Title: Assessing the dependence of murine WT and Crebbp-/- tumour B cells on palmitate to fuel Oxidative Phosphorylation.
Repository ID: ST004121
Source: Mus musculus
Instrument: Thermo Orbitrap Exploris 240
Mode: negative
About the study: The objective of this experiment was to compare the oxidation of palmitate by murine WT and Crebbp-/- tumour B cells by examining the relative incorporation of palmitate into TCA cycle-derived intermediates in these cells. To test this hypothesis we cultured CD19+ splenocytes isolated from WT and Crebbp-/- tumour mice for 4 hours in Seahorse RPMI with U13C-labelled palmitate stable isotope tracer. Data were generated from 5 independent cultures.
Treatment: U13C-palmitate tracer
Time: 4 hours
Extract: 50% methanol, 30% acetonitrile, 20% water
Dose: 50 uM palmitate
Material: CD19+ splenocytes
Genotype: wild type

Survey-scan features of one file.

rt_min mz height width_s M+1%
2.57 421.227 3.6e4 8 -
2.59 238.108 7.1e5 21 14
2.59 437.267 6.3e5 5 21
2.59 115.004 6.0e5 22 -
2.59 242.176 5.9e5 4 -
2.59 115.030 3.8e5 20 -
2.59 227.093 3.4e5 6 -
2.59 689.418 2.9e5 4 35
2.59 223.061 2.9e5 6 -
2.59 241.072 2.9e5 6 -
2.59 225.077 2.1e5 9 -
2.59 464.315 2.1e5 6 -
2.59 193.051 1.9e5 6 -
2.59 252.135 1.9e5 5 -
2.59 248.080 1.6e5 5 -
2.59 166.052 1.5e5 7 -
2.59 239.093 1.1e5 16 -
2.59 162.031 1.1e5 12 -
2.59 351.145 1.1e5 5 -
2.59 461.160 9.4e4 23 -
2.59 473.282 8.2e4 15 -
2.59 146.036 7.0e4 9 -
2.59 598.373 7.0e4 4 -
2.59 240.927 6.7e4 19 -
2.59 255.088 4.6e4 9 -
2.60 157.087 6.1e5 4 -
2.60 154.041 5.6e5 226 -
2.60 171.103 5.2e5 15 -
2.60 452.278 4.9e5 4 -
2.60 199.098 3.9e5 4 -
2.60 436.283 3.8e5 4 -
2.60 213.077 3.6e5 4 -
2.60 599.320 3.4e5 3 -
2.60 254.103 3.2e5 4 -
2.60 661.387 3.2e5 5 -
2.60 260.129 3.0e5 4 -
2.60 241.145 2.1e5 6 -
2.60 215.093 2.0e5 5 -
2.60 127.076 2.0e5 10 -
2.60 223.109 2.0e5 5 -
2.60 165.021 1.8e5 5 -
2.60 205.051 1.7e5 4 -
2.60 397.198 1.5e5 5 -
2.60 197.082 1.5e5 7 -
2.60 211.098 1.4e5 5 -
2.60 168.067 1.4e5 4 -
2.60 326.125 1.2e5 3 -
2.60 213.113 1.2e5 14 -
2.60 317.124 1.2e5 4 -
2.60 179.035 1.1e5 6 -
2.60 258.114 1.1e5 8 -
2.60 201.113 9.4e4 6 -
2.60 227.129 8.3e4 26 -
2.60 243.124 7.8e4 10 -
2.60 330.171 7.8e4 21 -
2.60 298.130 7.3e4 8 -
2.60 270.098 7.1e4 13 -
2.60 215.129 7.1e4 14 -
2.60 151.040 6.9e4 23 -
2.60 210.077 6.2e4 10 -
2.60 229.108 5.2e4 8 -
2.60 325.311 4.9e4 22 -
2.60 125.061 4.8e4 9 -
2.60 195.103 4.8e4 6 -
2.60 178.054 4.8e4 15 -
2.62 157.051 6.2e5 4 -
2.62 143.071 5.8e5 4 -
2.62 448.364 5.5e5 5 -
2.62 129.056 4.7e5 4 -
2.62 205.064 4.2e5 6 -
2.62 224.093 4.0e5 4 -
2.62 99.045 4.0e5 4 -
2.62 357.062 3.7e5 3 -
2.62 199.061 3.6e5 4 -
2.62 143.035 3.5e5 4 -
2.62 113.061 3.5e5 3 -
2.62 173.118 3.1e5 4 -
2.62 283.008 3.0e5 3 -
2.62 121.041 2.8e5 3 -
2.62 181.062 2.8e5 3 -
2.62 185.118 2.6e5 22 -
2.62 217.108 2.3e5 6 -
2.62 201.077 2.3e5 4 -
2.62 187.061 2.2e5 5 -
2.62 135.045 2.2e5 4 -
2.62 185.046 2.1e5 6 -
2.62 243.087 2.0e5 4 -
2.62 226.929 2.0e5 4 -
2.62 187.134 1.9e5 4 -
2.62 136.991 1.9e5 10 -
2.62 211.061 1.8e5 6 -
2.62 170.082 1.7e5 6 -
2.62 173.046 1.6e5 5 -
2.62 229.072 1.6e5 4 -
2.62 173.082 1.6e5 5 -
2.62 169.087 1.6e5 6 -
2.62 187.098 1.6e5 5 -
2.62 149.046 1.4e5 38 -
2.62 159.066 1.3e5 5 -
2.62 165.058 1.2e5 8 -
2.62 160.015 1.2e5 4 -
2.62 179.071 1.1e5 5 -
2.62 177.056 1.1e5 6 -
2.62 94.030 1.0e5 4 -
2.62 311.162 1.0e5 9 -
2.62 181.087 9.8e4 6 -
2.62 203.056 9.7e4 4 -
2.62 198.077 9.7e4 6 -
2.62 154.051 9.6e4 8 -
2.62 283.032 8.8e4 25 -
2.62 111.045 8.7e4 5 -
2.62 141.056 8.4e4 5 -
2.62 223.075 8.3e4 5 -
2.62 145.051 8.1e4 11 -
2.62 210.012 8.0e4 37 -
2.62 231.088 8.0e4 3 -
2.62 243.160 7.8e4 9 -
2.62 240.088 7.8e4 3 -
2.62 310.130 7.6e4 6 -
2.62 217.072 6.7e4 5 -
2.62 169.051 6.5e4 5 -
2.62 233.103 5.8e4 4 -
2.62 286.010 5.5e4 28 -
2.62 139.040 5.3e4 6 -
2.63 481.247 2.9e5 4 -
2.63 605.258 2.1e5 6 -
2.63 156.067 1.7e5 5 -
2.63 137.036 1.1e5 4 -
2.63 77.015 6.4e4 18 -
2.65 476.266 1.1e5 5 -
2.66 372.126 2.1e5 6 -
2.66 245.057 9.3e4 7 -
2.66 420.170 5.3e4 6 -
2.66 627.240 3.8e4 5 -
2.66 268.060 3.3e4 7 -
2.68 140.025 3.3e5 311 -
2.68 357.047 2.6e5 10 -
2.68 241.181 4.2e4 152 -
2.69 165.021 1.0e5 76 -
2.69 454.317 6.3e4 11 -
2.69 180.005 5.3e4 9 -
2.73 501.665 3.9e4 13 -
2.74 213.012 4.1e4 7 -
2.76 74.025 1.1e5 28 -
2.77 275.093 3.5e4 31 -
2.79 185.112 3.8e4 229 -
2.79 266.011 3.4e4 22 -
2.80 106.041 3.1e5 5 -
2.80 165.058 1.1e5 8 -
2.80 282.995 4.4e4 236 -
2.82 180.058 4.6e5 5 -
2.82 133.051 5.1e4 31 -
2.83 426.286 1.4e5 21 28
2.83 207.066 4.6e4 22 -
2.85 632.256 1.2e5 112 -
2.87 378.146 8.1e4 209 -
2.88 141.021 3.5e4 21 -
2.90 166.050 5.3e4 17 -
2.91 165.058 1.1e5 6 -
2.91 312.011 8.5e4 51 -
2.91 395.090 4.6e4 59 -
2.91 136.068 4.0e4 9 -
2.93 134.061 6.0e4 9 -
2.93 122.968 5.1e4 60 -
2.93 281.099 3.4e4 10 -
2.94 110.976 9.0e4 8 -
2.94 392.069 3.4e4 8 -
2.98 155.002 3.9e4 10 -
2.98 207.050 3.8e4 44 -
2.99 159.066 3.0e5 6 -
2.99 168.025 1.6e5 5 -
2.99 272.019 1.0e5 64 -
3.01 79.957 9.0e4 9 -
3.01 81.047 4.1e4 21 -
3.07 167.016 4.5e4 13 -
3.10 106.041 9.9e4 4 -
3.10 106.981 4.1e4 12 -
3.12 355.061 8.3e4 12 -
3.12 227.992 4.1e4 10 -
3.13 356.029 1.0e5 9 -
3.13 134.047 9.3e4 12 -
3.13 167.017 7.1e4 8 -
3.13 588.194 4.6e4 11 -
3.13 170.020 3.5e4 12 -
3.15 377.106 2.6e5 10 13
3.15 339.983 1.7e5 11 -
3.15 188.000 1.5e5 12 -
3.15 417.960 6.3e4 11 -
3.16 79.957 1.3e5 18 -
3.16 165.058 1.0e5 18 20
3.16 166.050 6.5e4 27 -
3.18 166.013 7.2e4 8 -
3.19 166.023 4.9e4 13 -
3.23 127.015 3.2e4 89 -
3.27 196.028 6.0e4 9 -
3.27 141.021 4.0e4 193 -
3.29 80.965 7.0e5 5 -
3.29 432.024 3.3e4 109 -
3.30 181.051 1.8e5 11 11
3.37 106.041 1.4e5 8 -
3.37 130.051 3.7e4 79 -
3.38 220.936 7.4e4 205 -
3.38 312.972 3.6e4 23 -
3.43 90.028 4.7e4 17 -
3.45 527.133 4.1e4 63 -
3.48 89.024 6.5e5 21 -
3.48 83.036 3.5e4 7 -
3.49 169.098 7.2e5 52 -
3.49 199.038 6.7e4 14 -
3.49 97.041 3.9e4 71 -
3.52 172.000 3.8e4 19 -
3.52 422.172 3.3e4 71 -
3.54 343.063 1.5e5 24 -
3.54 165.058 1.0e5 19 -
3.57 156.963 4.4e5 9 -
3.57 411.090 6.7e4 24 -
3.57 158.959 4.3e4 9 -
3.59 79.957 8.6e4 26 -
3.62 409.046 3.5e4 43 -
3.63 80.965 7.1e5 4 -
3.65 164.072 7.1e4 12 -
3.66 235.170 3.6e4 221 -
3.66 166.041 3.5e4 110 -
3.71 80.965 6.8e5 4 -
3.71 306.058 6.9e4 10 -
3.71 243.062 4.3e4 11 -
3.73 273.076 4.8e5 11 7
3.73 251.032 1.8e5 10 -
3.73 291.024 3.5e4 11 -
3.74 91.040 1.9e5 17 -
3.74 146.966 1.8e5 8 -
3.74 313.931 1.3e5 14 18
3.74 339.927 6.5e4 10 -
3.74 462.120 3.3e4 10 -
3.74 161.009 3.3e4 18 -
3.76 106.041 3.2e5 4 -
3.76 235.954 2.5e5 17 -
3.76 444.199 1.6e5 17 24
3.76 484.164 6.8e4 10 -
3.76 254.076 4.5e4 14 -
3.77 80.965 6.9e5 8 -
3.80 236.005 5.8e4 17 -
3.82 183.082 2.1e5 4 -
3.82 226.929 1.3e5 6 -
3.82 165.058 9.4e4 9 -
3.85 189.004 4.3e4 82 -
3.87 166.050 5.5e4 46 -
3.87 278.928 3.2e4 47 -
3.88 360.071 5.1e4 13 -
3.91 152.002 1.5e5 13 -
3.93 135.031 3.8e4 12 -
3.98 79.957 8.1e4 7 -
3.98 603.119 5.7e4 202 -
3.98 211.010 4.5e4 214 -
3.99 426.135 5.3e4 14 -
3.99 659.267 4.0e4 18 -
4.01 259.073 1.3e5 13 -
4.02 411.057 5.5e5 14 10
4.02 448.179 2.4e5 17 17
4.04 165.058 1.0e5 12 -
4.04 489.034 6.4e4 14 -
4.07 106.041 3.1e5 4 -
4.07 83.025 1.0e5 4 -
4.07 91.030 5.3e4 6 -
4.07 123.056 3.7e4 18 -
4.13 165.058 1.1e5 7 -
4.13 415.183 4.8e4 19 -
4.13 371.974 4.5e4 117 -
4.15 189.132 3.7e4 218 -
4.16 76.988 9.1e4 8 -
4.16 140.986 6.9e4 12 -
4.16 317.079 4.6e4 15 -
4.18 339.123 1.1e5 19 -
4.18 130.042 5.8e4 20 -
4.20 172.958 5.6e5 25 -
4.20 302.001 3.4e5 18 8
4.20 74.025 9.4e4 37 -
4.21 379.978 3.9e4 13 -
4.27 372.971 1.6e5 106 -
4.29 165.058 1.1e5 10 18
4.30 106.041 1.9e5 7 -
4.30 79.957 8.5e4 55 -
4.30 83.025 8.4e4 10 -
4.34 261.113 3.9e4 139 -
4.37 293.997 4.3e4 68 -
4.38 172.958 6.5e5 15 -
4.41 166.050 5.5e4 35 -
4.45 165.058 1.0e5 7 -
4.49 203.155 3.4e4 128 -
4.51 624.284 5.2e4 14 -
4.52 270.102 1.9e5 15 -
4.52 348.091 3.6e4 17 -
4.52 202.108 3.4e4 18 -
4.54 288.058 7.9e4 141 -
4.54 272.109 6.4e4 16 -
4.55 160.098 3.2e4 15 -
4.57 80.965 7.0e5 7 -
4.57 172.958 5.9e5 7 -
4.59 298.957 3.4e4 15 -
4.60 194.906 4.9e5 76 -
4.60 195.906 7.7e4 8 -
4.60 380.905 4.0e4 161 -
4.62 124.991 2.5e5 15 -
4.62 146.046 4.0e4 31 -
4.65 183.082 1.8e5 4 -
4.65 253.086 3.5e4 144 -
4.66 106.041 4.4e5 5 -
4.66 176.010 1.4e5 128 -
4.66 109.041 1.3e5 4 -
4.66 83.025 9.3e4 4 -
4.66 91.030 6.5e4 8 -
4.66 92.025 4.1e4 11 -
4.66 105.046 3.4e4 37 -
4.66 82.042 3.3e4 31 -
4.68 189.040 2.2e5 18 7
4.68 469.012 5.3e4 141 -
4.69 392.031 9.2e4 198 -
4.71 172.958 6.7e5 8 -
4.71 130.087 1.0e5 20 -
4.73 74.025 1.0e5 22 -
4.74 267.073 1.4e5 14 -
4.77 272.883 1.3e5 22 -
4.79 96.977 1.2e5 195 -
4.79 74.025 9.1e4 11 -
4.79 259.921 3.7e4 139 -
4.79 166.066 3.6e4 128 -
4.79 201.113 3.4e4 123 -
4.80 166.051 5.1e4 16 -
4.84 80.965 7.2e5 12 -
4.85 300.026 4.2e4 238 -
4.88 485.134 4.2e4 63 -
4.90 298.914 1.3e5 189 -
4.90 499.148 4.5e4 112 -
4.90 471.008 4.3e4 184 -
4.93 148.044 4.0e4 12 -
4.93 432.024 3.2e4 92 -
4.94 280.903 4.1e4 134 -
4.99 74.025 9.3e4 7 -
5.02 221.155 3.5e4 214 -
5.07 410.042 1.3e5 204 -
5.08 74.025 9.4e4 4 -
5.12 224.028 4.0e4 200 -
5.12 137.036 3.6e4 46 -
5.13 472.005 3.3e4 137 -
5.20 74.025 9.7e4 12 -
5.20 166.050 5.6e4 23 -
5.21 235.121 3.8e4 143 -
5.24 222.098 4.8e4 18 -
5.29 106.041 2.2e5 7 -
5.29 83.025 7.6e4 7 -
5.32 166.041 3.9e4 62 -
5.34 301.023 3.4e4 212 -
5.37 358.880 6.1e4 79 -
5.41 173.057 4.7e4 19 -
5.41 412.074 4.5e4 66 -
5.43 209.091 4.6e4 98 -
5.44 470.009 1.8e5 182 -
5.44 165.058 9.1e4 21 -
5.44 344.067 4.0e4 38 -
5.46 76.970 3.8e5 203 -
5.51 292.891 4.6e4 84 -
5.52 139.007 3.4e5 147 -
5.52 355.098 2.5e5 95 -
5.54 411.090 1.3e5 111 -
5.54 358.142 4.8e4 140 -
5.54 569.968 4.2e4 117 -
5.55 243.062 3.7e4 11 -
5.57 136.991 9.4e4 145 -
5.57 312.972 6.8e4 73 -
5.58 491.991 8.5e4 200 -
5.58 379.138 6.5e4 209 -
5.60 343.063 4.0e5 106 -
5.60 173.957 1.3e5 88 -
5.62 74.025 1.0e5 23 -
5.62 165.058 9.2e4 6 -
5.62 320.896 3.9e4 186 -
5.62 184.109 3.8e4 134 -
5.63 377.142 6.7e5 209 -
5.63 254.015 2.1e5 45 -
5.63 183.082 1.8e5 5 -
5.63 79.957 1.0e5 67 -
5.63 313.931 9.0e4 75 -
5.63 236.005 6.7e4 20 -
5.63 505.151 4.6e4 82 -
5.63 253.086 3.5e4 20 -
5.63 654.238 3.4e4 64 -
5.63 251.032 3.3e4 8 -
5.65 350.095 3.5e4 111 -
5.66 380.186 8.0e4 125 -
5.66 681.097 5.0e4 93 -
5.66 344.062 3.7e4 111 -
5.66 345.060 3.3e4 80 -
5.68 421.168 1.6e5 209 -
5.68 292.016 3.9e4 66 -
5.69 154.947 2.1e5 91 -
5.69 421.041 3.9e4 65 -
5.69 134.973 3.4e4 35 -
5.71 164.035 5.0e4 125 -
5.71 207.050 3.4e4 117 -
5.73 335.210 7.4e4 15 -
